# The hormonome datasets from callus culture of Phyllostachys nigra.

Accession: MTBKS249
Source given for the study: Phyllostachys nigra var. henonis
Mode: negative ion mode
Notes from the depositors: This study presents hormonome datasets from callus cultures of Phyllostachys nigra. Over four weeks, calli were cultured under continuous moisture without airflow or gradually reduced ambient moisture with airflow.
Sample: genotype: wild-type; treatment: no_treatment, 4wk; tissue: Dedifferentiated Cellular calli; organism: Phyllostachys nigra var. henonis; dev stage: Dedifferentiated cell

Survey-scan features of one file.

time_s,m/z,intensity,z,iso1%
993,214.003,1.6e3,-,-
995,209.009,4.0e3,-,-
996,214.153,1.3e3,-,-
998,209.155,1.1e3,-,-
999,209.057,2.0e3,-,-
1000,214.063,2.3e3,-,-
1000,214.072,1.6e3,-,-
1000,213.952,9.5e2,-,-
1001,208.985,1.6e3,-,-
1001,214.153,3.5e3,-,-
1002,209.013,1.5e3,-,-
1008,209.102,1.1e3,-,-
1009,209.155,1.8e3,-,-
1010,208.940,3.3e3,-,-
1012,214.080,8.1e2,-,-
1016,214.003,1.6e3,-,-
1017,214.063,1.4e3,-,-
1017,209.057,1.3e3,-,-
1017,209.013,8.6e2,-,-
1018,209.101,1.4e3,-,-
1018,209.021,1.1e3,-,-
1019,214.072,1.5e3,-,-
1019,214.036,1.3e3,-,-
1019,214.153,1.9e3,-,-
1020,208.984,1.1e3,-,-
1022,331.072,5.8e3,-,-
1022,333.219,2.7e3,-,-
1023,331.229,1.7e3,-,-
1023,333.182,1.9e4,-,-
1023,331.141,8.7e3,-,-
1026,333.111,2.3e3,-,-
1028,331.177,4.3e4,-,-
1030,331.104,5.8e3,-,-
1031,333.208,2.1e3,-,-
1033,331.204,2.8e3,-,-
1033,333.156,6.5e3,-,-
1033,333.022,1.3e3,-,-
1034,333.111,2.6e3,-,-
1035,331.119,1.2e4,-,-
1035,333.219,2.6e3,-,-
1036,331.249,9.2e4,-,-
1037,333.255,3.0e3,-,-
1037,331.046,5.0e3,-,-
1039,333.147,6.3e3,-,-
1039,333.219,1.5e3,-,-
1041,333.229,3.0e3,-,-
1043,333.182,2.6e3,-,-
1045,333.110,2.0e3,-,-
1047,333.031,5.0e3,-,-
1047,333.219,3.0e3,-,-
1047,333.208,1.3e3,-,-
1048,331.214,1.3e5,-,-
1049,333.245,7.7e4,-,-
1050,331.240,9.2e6,-,-
1050,331.000,1.9e4,-,-
1051,331.266,2.4e4,-,-
1052,331.256,4.6e4,-,-
1055,333.192,5.8e4,-,-
1056,333.219,1.6e3,-,-
1057,333.229,1.8e3,-,-
1058,333.100,2.4e3,-,-
1060,333.110,1.5e3,-,-
1060,331.266,1.6e4,-,-
1062,331.256,3.4e4,-,-
1063,333.022,1.4e3,-,-
1064,331.156,6.8e3,-,-
1066,333.182,3.3e3,-,-
1066,331.131,3.0e3,-,-
1067,333.100,1.4e3,-,-
1067,333.229,1.7e3,-,-
1070,333.031,2.3e3,-,-
1072,333.022,1.5e3,-,-
1072,331.131,3.5e3,-,-
1073,333.219,1.8e3,-,-
1073,331.167,7.9e3,-,-
1075,331.177,7.6e4,-,-
1077,331.193,1.8e3,-,-
1077,333.207,2.1e3,-,-
1079,331.096,2.8e3,-,-
1080,333.168,2.1e6,-,-
1080,331.249,7.7e4,-,-
1081,333.147,1.5e4,-,-
1083,330.983,1.4e3,-,-
1085,333.284,2.9e3,-,-
1085,331.131,1.7e3,-,-
1089,331.140,1.0e4,-,-
1089,333.156,5.8e3,-,-
1091,331.249,1.2e5,-,-
1091,333.100,1.2e3,-,-
1092,333.135,6.8e3,-,-
1092,333.255,3.3e3,-,-
1093,333.120,5.0e3,-,-
1094,331.131,2.6e3,-,-
1094,331.229,1.5e3,-,-
1095,333.192,2.7e4,-,-
1096,331.068,8.5e2,-,-
1097,333.182,2.7e3,-,-
1097,333.111,1.6e3,-,-
1097,333.219,1.3e3,-,-
1098,331.155,1.4e4,-,-
1098,331.119,4.8e3,-,-
1102,331.131,1.6e3,-,-
1103,331.203,4.6e3,-,-
1103,333.023,1.4e3,-,-
1104,331.192,2.6e3,-,-
1104,333.229,5.3e3,-,-
1106,331.068,1.2e3,-,-
1108,333.111,1.2e3,-,-
1109,331.167,3.5e3,-,-
1112,322.130,2.8e3,-,-
1113,328.186,1.1e4,-,-
1113,328.159,3.2e3,-,-
1113,328.120,3.2e3,-,-
1115,328.195,3.5e3,-,-
1122,328.156,2.5e3,-,-
1124,328.222,2.7e6,-,-
1128,328.139,6.5e3,-,-
1128,328.248,3.6e3,-,-
1130,328.196,3.4e3,-,-
1139,328.201,7.0e3,-,-
1140,328.238,4.4e3,-,-
1140,322.203,2.1e4,-,-
1141,328.242,7.6e3,-,-
1141,328.205,5.5e3,-,-
1142,328.149,3.3e3,-,-
1143,328.185,1.4e4,-,-
1143,328.158,4.1e3,-,-
1144,328.121,2.3e3,-,-
1151,328.121,2.3e3,-,-
1152,322.151,1.7e3,-,-
1154,322.094,2.0e3,-,-
1156,328.205,5.8e3,-,-
1156,328.238,5.2e3,-,-
1157,328.242,8.1e3,-,-
1157,328.201,7.8e3,-,-
1157,322.203,3.1e4,-,-
1160,328.120,1.5e3,-,-
1160,322.175,3.4e4,-,-
1161,328.195,1.4e3,-,-
1162,322.211,1.6e3,-,-
1167,328.123,4.6e3,-,-
1169,322.130,5.1e3,-,-
1171,322.167,9.3e4,-,-
1173,328.223,4.3e6,-,-
1173,322.203,4.8e5,-,-
1181,328.122,3.3e3,-,-
1183,322.130,1.8e3,-,-
1183,328.239,3.6e3,-,-
1187,322.166,9.8e3,-,-
1191,322.175,2.3e4,-,-
1194,322.130,1.9e3,-,-
1197,322.211,3.3e3,-,-
1197,328.159,4.0e3,-,-
1200,328.121,2.1e3,-,-
1200,322.115,1.3e3,-,-
1202,328.149,3.3e3,-,-
1202,322.136,1.6e4,-,-
1206,328.122,2.4e3,-,-
1209,328.141,4.8e3,-,-
1213,328.156,2.8e3,-,-
1213,322.187,1.8e3,-,-
1219,328.248,1.4e3,-,-
1220,322.130,2.0e3,-,-
